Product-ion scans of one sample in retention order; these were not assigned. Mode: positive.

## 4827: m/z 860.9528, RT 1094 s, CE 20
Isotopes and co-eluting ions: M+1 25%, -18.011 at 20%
448.9773 -> I=0.71
530.9846 -> I=1.00
532.9366 -> I=0.49
696.9485 -> I=0.55
859.0005 -> I=0.48

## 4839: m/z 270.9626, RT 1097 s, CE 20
104.9926 -> I=1.00
120.9669 -> I=0.04
186.9963 -> I=0.12

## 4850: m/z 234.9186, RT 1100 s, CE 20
136.9414 -> I=1.00

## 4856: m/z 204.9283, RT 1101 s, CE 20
120.9667 -> I=1.00

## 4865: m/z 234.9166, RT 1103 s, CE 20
136.9402 -> I=1.00
138.9387 -> I=0.15

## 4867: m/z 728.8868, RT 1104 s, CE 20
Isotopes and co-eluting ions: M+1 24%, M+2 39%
300.9459 -> I=1.00
562.9301 -> I=0.53

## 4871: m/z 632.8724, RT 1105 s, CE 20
136.9408 -> I=0.97
284.9742 -> I=0.43
286.9304 -> I=0.39
300.9464 -> I=1.00
466.9125 -> I=0.37

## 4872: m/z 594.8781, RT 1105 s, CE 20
136.9400 -> I=1.00
268.9953 -> I=0.80
316.9203 -> I=0.58

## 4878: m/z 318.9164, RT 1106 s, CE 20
136.9408 -> I=1.00
138.9383 -> I=0.19

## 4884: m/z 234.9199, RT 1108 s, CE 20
136.9409 -> I=1.00
138.9393 -> I=0.23

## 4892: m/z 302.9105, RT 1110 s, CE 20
122.9248 -> I=0.12
136.9408 -> I=1.00
138.9390 -> I=0.20

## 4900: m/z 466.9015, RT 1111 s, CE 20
136.9409 -> I=1.00
218.9429 -> I=0.22
284.9706 -> I=0.14
300.9455 -> I=0.28
302.9019 -> I=0.15

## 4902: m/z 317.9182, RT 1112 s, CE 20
136.9410 -> I=1.00
138.9390 -> I=0.16
218.9449 -> I=0.06

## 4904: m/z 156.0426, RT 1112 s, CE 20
98.9750 -> I=1.00

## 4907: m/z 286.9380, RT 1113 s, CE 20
120.9669 -> I=1.00
122.9251 -> I=0.87
136.9406 -> I=0.90

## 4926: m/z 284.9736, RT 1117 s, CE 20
120.9673 -> I=1.00
122.9236 -> I=0.49
136.9401 -> I=0.65

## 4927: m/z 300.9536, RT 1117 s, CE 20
122.9254 -> I=0.15
136.9413 -> I=1.00

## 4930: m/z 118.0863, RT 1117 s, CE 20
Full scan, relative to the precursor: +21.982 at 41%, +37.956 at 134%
118.0876 -> I=1.00

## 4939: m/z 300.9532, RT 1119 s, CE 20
122.9249 -> I=0.12
136.9408 -> I=1.00

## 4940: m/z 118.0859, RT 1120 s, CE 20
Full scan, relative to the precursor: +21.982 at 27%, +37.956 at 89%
118.0878 -> I=1.00

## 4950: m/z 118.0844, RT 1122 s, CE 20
118.0866 -> I=1.00

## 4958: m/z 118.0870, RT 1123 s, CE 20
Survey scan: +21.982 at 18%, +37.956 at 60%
118.0855 -> I=1.00

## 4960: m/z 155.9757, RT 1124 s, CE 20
98.9758 -> I=1.00

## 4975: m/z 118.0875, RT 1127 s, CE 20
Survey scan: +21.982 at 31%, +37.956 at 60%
118.0867 -> I=1.00

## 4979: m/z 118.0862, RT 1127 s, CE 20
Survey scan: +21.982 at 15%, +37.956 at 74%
118.0870 -> I=1.00

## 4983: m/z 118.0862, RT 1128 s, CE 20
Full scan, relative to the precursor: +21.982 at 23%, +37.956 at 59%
118.0868 -> I=1.00

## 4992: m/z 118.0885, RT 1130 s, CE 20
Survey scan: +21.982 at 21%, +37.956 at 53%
118.0863 -> I=1.00

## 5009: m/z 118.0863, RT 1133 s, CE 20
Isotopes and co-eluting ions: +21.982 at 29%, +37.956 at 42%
118.0874 -> I=1.00

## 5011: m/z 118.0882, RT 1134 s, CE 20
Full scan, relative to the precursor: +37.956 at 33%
118.0868 -> I=1.00

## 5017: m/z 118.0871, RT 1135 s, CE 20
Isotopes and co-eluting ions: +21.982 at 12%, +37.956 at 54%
118.0867 -> I=1.00

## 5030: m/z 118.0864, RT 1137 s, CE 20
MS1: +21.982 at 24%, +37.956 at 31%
118.0868 -> I=1.00

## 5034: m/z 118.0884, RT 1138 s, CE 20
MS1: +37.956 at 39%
118.0864 -> I=1.00

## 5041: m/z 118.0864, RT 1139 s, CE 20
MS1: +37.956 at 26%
118.0863 -> I=1.00

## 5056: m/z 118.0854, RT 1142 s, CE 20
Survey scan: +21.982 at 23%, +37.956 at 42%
118.0873 -> I=1.00

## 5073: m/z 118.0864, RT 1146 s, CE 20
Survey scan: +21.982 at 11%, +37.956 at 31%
118.0867 -> I=1.00

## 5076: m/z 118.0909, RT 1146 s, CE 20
118.0868 -> I=1.00

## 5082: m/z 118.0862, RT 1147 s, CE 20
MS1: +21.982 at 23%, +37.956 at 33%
118.0860 -> I=1.00

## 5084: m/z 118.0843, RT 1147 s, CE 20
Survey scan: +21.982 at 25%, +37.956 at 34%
118.0869 -> I=1.00

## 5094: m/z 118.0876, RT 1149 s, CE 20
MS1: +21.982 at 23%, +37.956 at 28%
118.0866 -> I=1.00

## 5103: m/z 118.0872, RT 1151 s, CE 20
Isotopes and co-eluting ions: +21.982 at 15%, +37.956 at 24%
118.0869 -> I=1.00

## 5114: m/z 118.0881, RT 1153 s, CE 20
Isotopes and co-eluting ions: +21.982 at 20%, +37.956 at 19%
118.0869 -> I=1.00

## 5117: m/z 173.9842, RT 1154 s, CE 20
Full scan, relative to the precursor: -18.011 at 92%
118.0860 -> I=1.00

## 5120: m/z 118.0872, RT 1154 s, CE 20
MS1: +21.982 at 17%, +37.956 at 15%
118.0874 -> I=1.00

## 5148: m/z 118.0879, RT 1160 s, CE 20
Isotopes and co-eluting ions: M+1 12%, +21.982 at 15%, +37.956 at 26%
72.0810 -> I=0.34
118.0868 -> I=1.00

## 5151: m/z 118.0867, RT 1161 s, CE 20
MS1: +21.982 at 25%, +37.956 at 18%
118.0872 -> I=1.00

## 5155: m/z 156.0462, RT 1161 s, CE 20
98.9756 -> I=1.00

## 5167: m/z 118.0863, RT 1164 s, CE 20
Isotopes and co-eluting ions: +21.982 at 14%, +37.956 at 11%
118.0863 -> I=1.00

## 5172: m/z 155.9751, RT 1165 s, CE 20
98.9765 -> I=1.00

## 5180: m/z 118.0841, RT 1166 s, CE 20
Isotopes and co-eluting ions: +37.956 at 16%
118.0875 -> I=1.00

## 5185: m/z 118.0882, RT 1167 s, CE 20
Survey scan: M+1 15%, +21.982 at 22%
118.0871 -> I=1.00

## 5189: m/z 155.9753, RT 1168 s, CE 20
98.9760 -> I=1.00

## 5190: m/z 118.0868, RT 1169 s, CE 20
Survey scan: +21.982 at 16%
118.0877 -> I=1.00

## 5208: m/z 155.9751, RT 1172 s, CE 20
98.9750 -> I=1.00

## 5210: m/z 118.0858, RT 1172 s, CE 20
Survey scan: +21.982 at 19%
118.0864 -> I=1.00

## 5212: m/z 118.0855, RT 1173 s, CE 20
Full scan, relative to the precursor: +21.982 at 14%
118.0863 -> I=1.00

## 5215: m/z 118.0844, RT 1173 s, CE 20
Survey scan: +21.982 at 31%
118.0869 -> I=1.00

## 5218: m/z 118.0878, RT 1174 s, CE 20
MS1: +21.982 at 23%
72.0794 -> I=0.81
118.0869 -> I=1.00

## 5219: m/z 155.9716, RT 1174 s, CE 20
98.9755 -> I=1.00

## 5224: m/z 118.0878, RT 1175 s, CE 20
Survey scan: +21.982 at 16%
118.0873 -> I=1.00

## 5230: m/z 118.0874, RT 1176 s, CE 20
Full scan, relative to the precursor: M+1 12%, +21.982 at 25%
118.0869 -> I=1.00

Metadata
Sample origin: Homo sapiens
Mass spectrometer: Bruker Impact II QqTOF
Clinical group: compensated NAFLD-related cirrhosis
Material: serum
Method: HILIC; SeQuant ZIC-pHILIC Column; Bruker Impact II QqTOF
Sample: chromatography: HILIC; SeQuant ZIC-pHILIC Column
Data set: Cirrhosis-related metabolomics study
Repository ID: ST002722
